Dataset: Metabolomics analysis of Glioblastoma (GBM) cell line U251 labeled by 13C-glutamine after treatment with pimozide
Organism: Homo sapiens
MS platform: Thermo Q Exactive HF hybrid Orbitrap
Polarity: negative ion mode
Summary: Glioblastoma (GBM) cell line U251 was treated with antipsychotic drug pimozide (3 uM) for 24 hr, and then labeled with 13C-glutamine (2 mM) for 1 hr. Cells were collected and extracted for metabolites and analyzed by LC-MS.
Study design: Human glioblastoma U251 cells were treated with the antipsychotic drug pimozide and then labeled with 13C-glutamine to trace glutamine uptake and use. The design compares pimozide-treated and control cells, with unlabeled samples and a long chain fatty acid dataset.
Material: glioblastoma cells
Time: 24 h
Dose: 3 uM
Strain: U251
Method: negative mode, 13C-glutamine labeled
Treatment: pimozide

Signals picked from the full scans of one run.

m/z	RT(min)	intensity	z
630.945	7.32	3.6e5	1
564.915	7.32	2.7e5	-
520.909	7.32	2.2e5	-
332.921	7.32	7.1e5	-
534.925	7.32	6.2e5	-
508.984	7.32	3.5e5	-
264.980	7.32	2.0e5	-
616.929	7.32	3.5e5	-
317.951	7.32	3.1e5	-
496.927	7.33	4.3e5	-
442.956	7.33	2.8e5	-
414.924	7.33	6.9e5	-
482.912	7.33	4.6e5	-
510.943	7.33	2.7e5	-
468.896	7.33	2.1e5	-
662.101	7.34	6.8e5	1
730.089	7.34	3.7e5	1
320.997	7.34	2.3e5	-
328.963	7.34	5.1e5	-
396.950	7.34	2.2e5	-
260.975	7.35	1.8e5	-
238.994	7.35	1.5e6	1
306.981	7.35	5.9e5	-
253.009	7.35	2.4e5	-
374.968	7.35	2.0e5	-
282.036	7.36	1.0e6	1
350.023	7.36	3.9e5	-
400.909	7.36	3.8e5	-
500.000	7.37	2.5e5	-
424.047	7.38	2.2e5	-
432.013	7.38	6.9e5	1
302.051	7.38	1.3e6	-
410.031	7.38	1.3e6	1
364.024	7.38	4.6e5	-
521.983	7.38	2.6e5	-
358.018	7.38	2.6e5	1
386.007	7.38	2.0e5	-
453.995	7.38	2.0e5	-
229.012	7.40	3.9e5	-
300.049	7.41	3.4e5	-
240.028	7.42	2.0e5	-
203.028	7.42	3.7e5	-
296.051	7.42	3.7e5	-
214.033	7.42	3.5e5	-
308.016	7.42	2.9e5	-
242.080	7.42	2.9e5	-
241.987	7.42	2.8e5	-
224.006	7.42	2.7e5	-
371.990	7.42	2.6e5	-
236.014	7.42	2.1e5	-
200.018	7.42	1.8e6	-
204.031	7.42	1.6e6	-
237.973	7.42	2.9e5	-
289.987	7.43	9.1e5	-
294.000	7.43	8.1e5	-
91.050	7.43	4.9e5	-
386.022	7.43	3.8e5	-
304.002	7.43	3.3e5	-
364.039	7.43	3.2e5	-
361.987	7.43	2.9e5	-
292.996	7.43	2.3e5	-
305.961	7.43	2.1e5	-
154.012	7.43	2.1e5	-
229.068	7.43	2.1e5	-
378.055	7.43	2.0e5	-
168.043	7.43	1.4e6	-
225.009	7.43	4.7e5	-
88.040	7.43	3.9e5	-
357.974	7.43	3.3e5	-
130.958	7.43	3.0e5	-
218.046	7.43	2.8e5	-
376.003	7.43	2.3e5	-
202.024	7.43	2.3e5	-
168.991	7.46	3.9e5	-
198.049	7.47	1.9e5	-
287.994	7.51	2.4e5	-
457.954	7.51	2.3e5	-
281.987	7.51	2.1e5	-
554.997	7.51	1.9e5	-
443.046	7.51	1.3e6	1
383.959	7.51	5.7e5	1
435.972	7.51	5.2e5	-
449.988	7.51	3.4e5	-
389.967	7.51	3.3e5	-
321.979	7.51	2.6e5	-
210.950	7.51	2.6e5	-
451.946	7.51	2.4e5	-
192.018	7.52	1.7e6	-
247.984	7.52	1.3e6	-
421.064	7.52	1.3e6	1
278.015	7.52	9.8e5	1
314.013	7.52	6.8e5	1
465.028	7.52	6.4e5	-
382.000	7.52	6.4e5	1
120.981	7.52	5.1e5	-
487.009	7.52	3.8e5	-
351.969	7.52	2.8e5	-
253.992	7.52	2.6e5	-
315.971	7.52	1.1e6	1
103.015	7.53	2.0e5	-
87.009	7.53	1.9e5	-
229.012	7.55	3.7e5	-
382.550	7.59	5.0e5	2
134.047	7.59	3.6e5	-
293.982	7.59	3.3e5	-
393.541	7.59	2.4e5	2
327.009	7.62	2.4e5	-
259.022	7.64	7.8e5	1
256.944	7.64	2.4e5	-
696.044	7.64	6.6e5	1
166.975	7.64	1.7e6	1
188.957	7.64	7.2e5	-
644.030	7.64	2.9e5	1
718.026	7.64	2.4e5	1
401.046	7.64	1.8e5	-
147.012	7.65	1.3e6	1
333.059	7.65	1.2e6	1
154.947	7.65	2.6e5	-
639.047	7.65	2.1e5	1
234.962	7.65	2.1e5	-
214.999	7.65	2.0e5	-
187.043	7.65	2.2e5	-
131.046	7.67	2.0e5	-
193.017	7.67	2.3e5	-
174.955	7.68	2.1e5	-
155.002	7.68	4.4e5	-
172.958	7.70	1.6e6	-
218.963	7.70	4.6e5	-
189.039	7.70	2.8e5	-
149.008	7.70	1.7e6	1
322.913	7.70	4.9e5	-
270.900	7.70	4.8e5	-
169.014	7.70	2.6e5	-
145.050	7.70	1.9e5	-
131.035	7.70	8.7e5	-
203.067	7.70	8.3e5	1
208.934	7.70	7.1e5	-
61.988	7.70	7.1e5	-
116.928	7.70	2.9e5	-
300.931	7.70	2.7e5	-
210.931	7.70	2.5e5	-
254.926	7.71	1.6e6	-
297.106	7.71	5.3e5	-
132.868	7.71	4.8e5	-
134.865	7.71	4.6e5	-
147.030	7.71	3.6e5	-
268.941	7.71	3.5e5	-
117.019	7.71	3.4e5	-
338.888	7.71	2.6e5	-
115.003	7.71	2.6e5	-
136.024	7.71	8.7e5	-
280.141	7.71	3.2e5	-
374.885	7.71	2.9e5	-
129.019	7.71	2.4e5	-
121.030	7.71	2.3e5	-
119.017	7.71	2.1e5	-
214.934	7.71	1.9e5	-
138.985	7.71	1.3e6	-
246.960	7.71	1.2e6	-
352.903	7.71	7.7e5	-
111.009	7.71	4.9e5	-
154.928	7.71	3.8e5	-
426.856	7.71	3.5e5	-
248.918	7.71	3.4e5	-
94.995	7.71	3.0e5	-
115.022	7.71	2.8e5	-
165.960	7.71	2.7e5	-
366.919	7.71	2.7e5	-
368.877	7.71	2.7e5	-
395.083	7.71	2.4e5	-
186.939	7.71	2.4e5	-
114.019	7.71	2.1e5	-
404.874	7.72	8.0e5	-
306.897	7.72	5.0e5	-
420.848	7.72	2.6e5	-
146.946	7.72	2.4e5	-
196.976	7.72	2.0e5	-
478.827	7.72	4.3e5	-
276.128	7.72	3.3e5	-
264.951	7.72	5.9e5	-
220.900	7.72	2.0e5	-
180.931	7.72	1.4e6	-
300.889	7.72	8.6e5	-
298.931	7.72	7.3e5	-
266.905	7.72	5.4e5	-
238.910	7.72	3.5e5	-
234.913	7.72	3.1e5	-
262.934	7.72	2.1e5	-
456.846	7.73	1.7e6	-
554.823	7.73	1.3e6	-
373.101	7.73	1.1e6	1
576.805	7.73	5.5e5	-
358.869	7.73	5.2e5	-
472.820	7.73	4.9e5	-
318.876	7.73	3.9e5	-
674.782	7.73	2.8e5	-
592.822	7.73	2.1e5	-
247.057	7.73	8.4e5	-
289.033	7.73	7.5e5	-
570.796	7.73	4.2e5	-
641.810	7.73	1.8e5	-
352.861	7.74	1.1e6	-
356.861	7.74	3.9e5	-
450.837	7.74	9.6e5	-
652.800	7.74	7.2e5	-
218.932	7.74	5.5e5	-
276.895	7.74	5.0e5	-
387.009	7.74	3.4e5	-
570.840	7.74	2.3e5	-
534.803	7.74	2.2e5	-
234.901	7.74	2.2e5	-
630.818	7.74	1.6e6	-
296.894	7.74	7.4e5	-
581.828	7.74	3.8e5	-
214.892	7.74	3.4e5	-
750.778	7.74	3.3e5	-
255.913	7.74	2.5e5	-
488.877	7.74	2.5e5	-
294.927	7.74	8.9e5	-
548.813	7.74	7.2e5	-
414.845	7.74	6.8e5	-
728.795	7.74	5.7e5	-
306.944	7.74	5.3e5	-
646.792	7.74	3.6e5	-
523.998	7.74	3.5e5	-
175.947	7.74	3.2e5	-
679.808	7.74	3.2e5	-
668.819	7.74	2.6e5	-
294.907	7.74	2.2e5	-
394.846	7.75	2.4e5	-
332.878	7.75	2.4e5	-
848.754	7.75	2.3e5	-
512.822	7.75	3.3e5	-
334.879	7.75	1.3e6	-
189.052	7.75	1.2e6	1
271.999	7.75	1.2e6	-
608.836	7.75	6.0e5	-
526.832	7.75	5.5e5	-
132.946	7.75	4.9e5	-
619.827	7.75	3.1e5	-
293.927	7.75	2.0e5	-
236.902	7.76	8.9e5	-
420.021	7.76	2.1e5	-
369.977	7.77	5.5e5	-
685.007	7.77	3.4e5	-
356.999	7.77	3.0e5	-
613.140	7.78	8.7e5	-
185.989	7.78	2.6e5	-
567.052	7.78	4.4e5	-
226.978	7.78	4.2e5	-
568.057	7.78	3.7e5	-
282.962	7.79	9.4e5	-
587.029	7.79	5.5e5	-
614.143	7.79	2.1e5	-
237.988	7.79	2.0e5	-
368.877	7.79	1.9e5	-
196.895	7.79	7.2e5	-
140.012	7.79	3.9e5	-
138.985	7.79	3.1e5	-
402.995	7.80	8.4e5	1
252.924	7.80	6.7e5	-
259.022	7.80	4.8e5	-
322.044	7.80	3.2e5	-
352.903	7.80	4.0e5	-
306.897	7.80	2.8e5	-
154.928	7.80	3.3e5	-
248.918	7.80	2.3e5	-
114.019	7.80	2.0e5	-
115.022	7.81	2.6e5	-
111.009	7.81	4.8e5	-
115.004	7.81	2.4e5	-
136.024	7.81	8.2e5	-
134.865	7.81	5.4e5	-
261.072	7.81	5.3e5	1
129.019	7.81	2.5e5	-
119.017	7.81	2.1e5	-
254.926	7.82	9.5e5	-
165.019	7.82	7.2e5	1
132.868	7.82	5.9e5	-
147.030	7.82	4.4e5	-
121.030	7.82	2.6e5	-
226.986	7.82	2.9e5	-
208.934	7.82	1.3e6	-
210.931	7.82	5.5e5	-
117.019	7.82	4.0e5	-
116.928	7.82	3.7e5	-
270.900	7.82	3.2e5	-
286.911	7.82	2.3e5	1
131.035	7.83	5.6e5	-
130.958	7.83	2.6e5	-
268.942	7.83	2.2e5	-
319.043	7.83	5.5e5	1
322.913	7.83	2.9e5	-
342.087	7.83	3.1e5	1
218.963	7.84	5.5e5	-
304.944	7.85	2.9e5	-
154.947	7.86	3.1e5	-
172.958	7.86	1.8e6	-
274.955	7.86	3.5e5	-
206.967	7.86	1.4e6	1
185.989	7.87	1.9e5	-
113.989	7.88	6.5e5	-
141.017	7.88	1.2e6	-
180.973	7.88	9.1e5	-
128.005	7.88	3.7e5	-
209.004	7.88	2.9e5	-
114.990	7.88	2.5e5	-
194.989	7.88	8.4e5	1
262.976	7.88	6.0e5	-
103.015	7.88	2.3e5	-
243.042	7.88	6.1e5	-
276.991	7.88	2.8e5	-
330.963	7.90	2.2e5	-
248.960	7.91	5.1e5	-
425.080	7.94	2.0e5	1
102.957	7.95	3.4e5	-
191.067	7.95	2.1e5	-
312.973	7.99	4.0e5	-
87.009	7.99	2.5e5	-
394.976	7.99	1.9e5	-
616.162	7.99	1.2e6	1
611.145	7.99	8.9e5	1
364.986	7.99	5.3e5	1
638.144	7.99	3.4e5	-
633.127	7.99	2.4e5	-
621.178	8.00	4.5e5	1
167.018	8.00	1.1e6	-
195.013	8.00	2.6e5	-
226.985	8.00	3.7e5	-
290.967	8.02	2.3e5	-
164.948	8.07	8.1e5	-
186.929	8.07	5.6e5	-
300.001	8.14	6.2e5	2
601.008	8.15	3.8e5	1
580.030	8.15	3.4e5	-
442.017	8.19	3.7e5	-
402.011	8.22	2.9e5	1
308.978	8.25	5.8e5	1
527.969	8.35	8.2e5	-
339.992	8.39	3.7e5	-
286.911	8.39	2.6e5	-
360.970	8.40	8.8e5	-
504.942	8.40	2.6e5	-
482.960	8.40	1.3e6	-
208.934	8.41	1.2e6	-
368.999	8.41	7.1e5	1
134.865	8.44	4.3e5	-
132.868	8.44	4.3e5	-
399.009	8.45	3.5e5	-
146.101	8.57	3.8e5	-
227.101	8.59	2.0e5	-
213.085	8.59	1.0e6	-
232.924	8.59	2.5e5	-
264.951	8.61	1.0e6	1
309.131	8.68	4.0e5	-
93.046	8.68	2.2e5	-
222.049	8.68	1.1e6	1
328.027	8.68	3.8e5	1
155.059	8.68	2.4e5	-
236.065	8.69	2.4e5	-
331.114	8.69	2.1e5	-
131.083	8.72	1.2e6	1
241.092	8.72	1.1e6	1
421.158	8.72	2.8e5	1
388.944	8.74	4.0e5	-
485.198	8.79	3.9e5	-
323.146	8.80	2.3e5	1
418.955	8.88	2.5e5	-
132.868	8.88	4.5e5	-
312.094	8.93	7.0e5	1
142.982	9.00	5.2e5	-
134.865	9.06	4.6e5	-
286.911	9.10	3.1e5	-
288.908	9.10	1.8e5	-
208.934	9.10	1.4e6	-
224.989	9.11	5.7e5	-
267.016	9.11	3.0e5	1
103.004	9.11	1.9e5	-
297.026	9.11	1.8e5	1
567.915	9.11	9.2e5	1
306.076	9.11	5.0e5	1
174.041	9.11	5.0e5	1
133.014	9.11	4.9e5	1
316.039	9.11	4.7e5	-
283.454	9.11	4.1e5	2
137.028	9.11	4.1e5	-
311.093	9.11	3.6e5	-
260.965	9.11	3.3e5	1
558.899	9.11	3.0e5	1
618.921	9.11	2.6e5	1
457.046	9.11	2.6e5	2
468.560	9.11	2.3e5	-
633.086	9.11	2.0e5	-
547.956	9.11	1.9e5	-
304.525	9.11	1.9e5	-
195.033	9.11	1.5e6	-
196.036	9.11	4.8e5	-
194.030	9.11	3.7e5	-
324.037	9.11	3.3e5	2
115.004	9.11	2.7e5	-
